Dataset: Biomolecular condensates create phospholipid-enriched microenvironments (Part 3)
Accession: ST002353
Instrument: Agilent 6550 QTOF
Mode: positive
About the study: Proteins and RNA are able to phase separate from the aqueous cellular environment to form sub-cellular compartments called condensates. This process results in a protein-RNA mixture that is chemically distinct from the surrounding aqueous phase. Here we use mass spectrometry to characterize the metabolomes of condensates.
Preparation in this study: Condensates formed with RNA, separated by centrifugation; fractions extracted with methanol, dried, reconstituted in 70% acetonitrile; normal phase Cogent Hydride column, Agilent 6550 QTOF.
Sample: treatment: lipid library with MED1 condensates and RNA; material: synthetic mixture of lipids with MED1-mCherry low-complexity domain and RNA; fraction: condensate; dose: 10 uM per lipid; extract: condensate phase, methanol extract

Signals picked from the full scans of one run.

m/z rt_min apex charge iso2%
343.223 22.98 1.9e4 - -
385.260 22.99 2.2e4 - -
295.204 23.01 5.5e4 - -
371.249 23.01 3.9e4 - -
312.986 23.01 2.4e4 - -
353.239 23.06 2.8e4 - -
315.981 23.08 1.3e4 - -
314.983 23.12 1.9e4 - -
332.954 23.12 1.4e4 - -
318.938 23.14 4.4e4 - -
255.122 23.14 1.9e4 - -
279.192 23.16 2.1e4 - -
357.989 23.18 1.7e4 - -
302.196 23.19 4.2e4 - -
312.189 23.21 6.6e4 - -
219.137 23.21 6.0e4 - -
296.216 23.21 2.0e4 - -
291.194 23.23 2.6e4 - -
513.945 23.23 1.5e4 - -
328.212 23.32 1.4e4 - -
327.998 23.34 2.8e4 - -
165.053 23.34 2.2e4 - -
327.205 23.36 1.2e4 - -
236.005 23.39 1.6e4 - -
197.153 23.44 2.3e4 - -
174.075 23.55 5.6e4 - -
209.116 23.57 3.8e4 - -
149.059 23.66 1.5e4 - -
328.210 23.72 1.3e4 - -
265.178 23.77 2.7e4 - -
165.089 23.84 2.6e4 - -
310.121 23.85 2.6e4 - -
236.004 23.94 1.3e4 - -
252.240 23.95 2.9e4 - -
177.086 23.95 2.0e4 - -
267.157 23.95 1.4e4 - -
169.085 23.97 3.6e4 - -
323.134 23.97 3.3e4 - -
249.183 23.97 1.6e4 - -
138.090 23.97 1.5e4 - -
327.209 24.00 1.2e4 - -
209.153 24.02 1.7e4 - -
204.111 24.04 1.6e4 - -
155.069 24.04 1.5e4 - -
269.138 24.07 1.9e4 - -
236.171 24.09 2.2e4 - -
149.023 24.18 3.0e4 - -
265.179 24.20 2.5e4 - -
209.189 24.27 4.3e4 - -
295.102 24.27 2.8e4 - -
149.058 24.27 1.6e4 - -
252.239 24.28 3.0e4 - -
222.120 24.30 5.3e4 - -
279.159 24.30 3.1e4 - -
257.174 24.30 2.1e4 - -
169.084 24.32 3.5e4 - -
141.090 24.32 1.3e4 - -
249.220 24.33 1.4e4 - -
247.129 24.35 1.7e4 - -
115.038 24.37 2.0e4 - -
238.142 24.38 3.5e4 - -
253.142 24.38 3.0e4 - -
162.098 24.40 1.6e4 - -
171.133 24.40 1.3e4 - -
174.074 24.45 4.6e4 - -
310.121 24.50 2.1e4 - -
312.985 24.52 1.2e4 - -
342.225 24.52 1.0e4 - -
160.058 24.53 3.8e4 - -
224.126 24.55 2.3e4 - -
318.937 24.55 2.3e4 - -
351.151 24.66 6.7e4 - -
249.106 24.66 3.3e4 - -
138.089 24.73 1.5e4 - -
427.279 24.73 1.3e4 - -
220.140 24.73 1.0e4 - -
163.037 24.76 1.5e4 - -
352.154 24.76 1.2e4 - -
313.193 24.76 1.1e4 - -
191.104 24.83 9.1e3 - -
240.960 24.88 8.6e3 - -
219.171 24.93 1.2e4 - -
239.161 24.98 2.5e4 - -
255.122 25.00 1.8e4 - -
214.087 25.01 1.0e4 - -
238.114 25.04 2.9e4 - -
261.107 25.04 7.1e3 - -
275.163 25.13 6.1e3 - -
219.169 25.16 1.1e4 - -
367.171 25.16 1.0e4 - -
372.253 25.16 7.1e3 - -
149.058 25.18 1.9e4 - -
267.193 25.18 8.9e3 - -
193.121 25.18 7.3e3 - -
285.213 25.18 7.2e3 - -
153.089 25.19 8.9e3 - -
201.111 25.19 5.6e3 - -
258.174 25.21 7.4e3 - -
249.145 25.21 6.5e3 - -
332.101 25.21 6.4e3 - -
